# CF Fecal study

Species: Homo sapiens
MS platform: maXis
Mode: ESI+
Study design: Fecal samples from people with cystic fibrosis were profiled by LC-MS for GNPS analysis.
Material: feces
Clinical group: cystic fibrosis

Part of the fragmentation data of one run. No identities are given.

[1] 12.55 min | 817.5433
mz = [250.252, 252.270, 264.265, 265.273, 616.605, 617.589, 635.621, 796.659, 797.677, 815.548, 817.543]
int = [6, 7, 27, 15, 5, 8, 5, 12, 7, 6, 100]

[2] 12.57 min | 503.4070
mz = [306.279, 457.275, 501.335, 503.408]
int = [5, 6, 8, 100]

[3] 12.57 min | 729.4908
mz = [201.166, 215.181, 251.180, 339.289, 677.555, 685.439, 693.561, 695.560, 696.565, 727.546, 729.490]
int = [5, 4, 6, 8, 7, 3, 5, 10, 6, 12, 100]

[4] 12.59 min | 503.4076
mz = [303.228, 501.377, 501.516, 503.408]
int = [4, 4, 3, 100]

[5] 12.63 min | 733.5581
mz = [161.133, 163.113, 215.181, 229.191, 314.279, 321.257, 322.254, 339.290, 340.293, 414.310, 431.315, 669.515, 678.560, 695.563, 696.563, 731.540, 731.612, 733.561]
int = [8, 6, 8, 8, 8, 15, 6, 100, 28, 7, 13, 6, 7, 23, 15, 7, 9, 43]

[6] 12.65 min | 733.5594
mz = [101.069, 189.164, 201.159, 227.183, 293.171, 321.261, 339.288, 340.289, 341.294, 393.296, 413.299, 431.321, 677.551, 695.563, 696.563, 697.584, 731.547, 733.554]
int = [8, 7, 6, 9, 7, 8, 100, 20, 6, 6, 6, 13, 5, 16, 9, 5, 15, 51]

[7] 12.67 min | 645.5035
mz = [173.131, 642.475, 643.491, 645.504]
int = [5, 5, 100, 24]

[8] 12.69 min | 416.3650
mz = [122.072, 123.078, 150.066, 151.075, 152.079, 177.093, 191.107, 205.120, 416.364]
int = [4, 5, 15, 100, 11, 5, 17, 5, 89]

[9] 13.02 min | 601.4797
mz = [319.222, 321.236, 323.253, 534.477, 599.460, 601.479]
int = [13, 14, 35, 13, 26, 100]

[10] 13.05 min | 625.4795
mz = [155.089, 161.130, 261.146, 279.230, 287.161, 327.221, 328.229, 345.236, 346.246, 347.251, 573.474, 587.496, 605.514, 606.505, 622.029, 623.043, 623.463, 625.479]
int = [4, 4, 12, 4, 6, 15, 4, 55, 4, 4, 5, 10, 7, 4, 4, 4, 28, 100]

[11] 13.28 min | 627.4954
mz = [145.083, 330.216, 624.467, 625.480, 625.628, 627.494]
int = [10, 5, 7, 89, 8, 100]

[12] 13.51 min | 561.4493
mz = [135.112, 149.134, 163.150, 167.147, 279.230, 280.233, 294.275, 515.327, 559.378, 559.521, 561.447]
int = [5, 5, 5, 5, 9, 7, 12, 10, 17, 7, 100]

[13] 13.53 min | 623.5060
mz = [109.102, 133.097, 149.137, 311.251, 352.946, 405.372, 491.404, 562.452, 585.486, 587.505, 588.505, 603.489, 604.516, 606.511, 620.375, 620.418, 621.567, 623.497]
int = [33, 60, 38, 34, 47, 88, 47, 30, 41, 49, 41, 55, 32, 35, 42, 37, 41, 100]

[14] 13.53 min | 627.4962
mz = [105.073, 161.134, 175.155, 179.098, 233.148, 257.260, 275.163, 313.277, 561.448, 562.450, 575.493, 624.511, 625.484, 627.495]
int = [4, 4, 3, 3, 8, 3, 3, 3, 10, 7, 3, 3, 46, 100]

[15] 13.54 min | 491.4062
mz = [242.284, 491.409]
int = [11, 100]

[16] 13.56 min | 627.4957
mz = [233.156, 275.164, 295.263, 332.228, 337.276, 339.294, 561.447, 562.442, 577.517, 625.478, 625.590, 627.496]
int = [3, 4, 3, 3, 3, 3, 14, 3, 3, 26, 4, 100]

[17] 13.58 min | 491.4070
mz = [207.102, 491.406]
int = [3, 100]

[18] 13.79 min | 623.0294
mz = [125.990, 207.982, 246.997, 287.946, 292.922, 329.955, 331.953, 351.961, 373.964, 393.968, 413.981, 455.984, 475.994, 477.986, 540.004, 558.024, 559.007, 623.028]
int = [29, 28, 29, 35, 23, 20, 45, 43, 26, 54, 69, 25, 25, 30, 91, 31, 21, 100]

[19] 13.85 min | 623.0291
mz = [182.971, 287.947, 289.943, 290.928, 291.935, 331.948, 333.949, 351.956, 393.967, 415.970, 455.992, 457.983, 475.995, 477.989, 540.006, 541.013, 558.014, 623.032]
int = [19, 20, 20, 20, 32, 28, 28, 33, 69, 22, 30, 19, 19, 64, 85, 21, 45, 100]

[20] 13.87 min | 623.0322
mz = [269.934, 274.929, 287.948, 290.926, 291.937, 311.948, 331.957, 351.959, 393.971, 411.983, 413.975, 415.970, 455.988, 475.995, 477.990, 540.007, 558.021, 623.029]
int = [16, 20, 34, 16, 21, 15, 27, 30, 32, 21, 55, 30, 30, 21, 45, 100, 42, 61]

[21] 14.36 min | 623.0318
mz = [274.932, 287.944, 288.929, 289.942, 291.936, 331.952, 391.978, 393.971, 414.956, 415.973, 455.982, 457.980, 475.994, 477.985, 540.004, 558.015, 623.032]
int = [23, 17, 24, 29, 18, 20, 23, 16, 17, 17, 23, 16, 41, 60, 49, 26, 100]

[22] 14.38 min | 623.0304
mz = [125.995, 248.988, 269.934, 289.947, 290.930, 331.953, 333.952, 351.961, 395.970, 413.974, 415.970, 416.955, 455.986, 475.995, 477.988, 540.010, 558.019, 623.032]
int = [16, 17, 22, 31, 20, 49, 16, 25, 18, 19, 23, 17, 35, 33, 28, 62, 22, 100]

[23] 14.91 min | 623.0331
mz = [289.940, 310.933, 311.949, 331.952, 349.964, 351.955, 373.965, 391.975, 393.972, 395.959, 413.977, 455.995, 457.977, 475.996, 477.988, 540.013, 558.020, 623.028]
int = [21, 21, 26, 33, 32, 21, 30, 30, 31, 24, 32, 39, 27, 54, 24, 51, 39, 100]
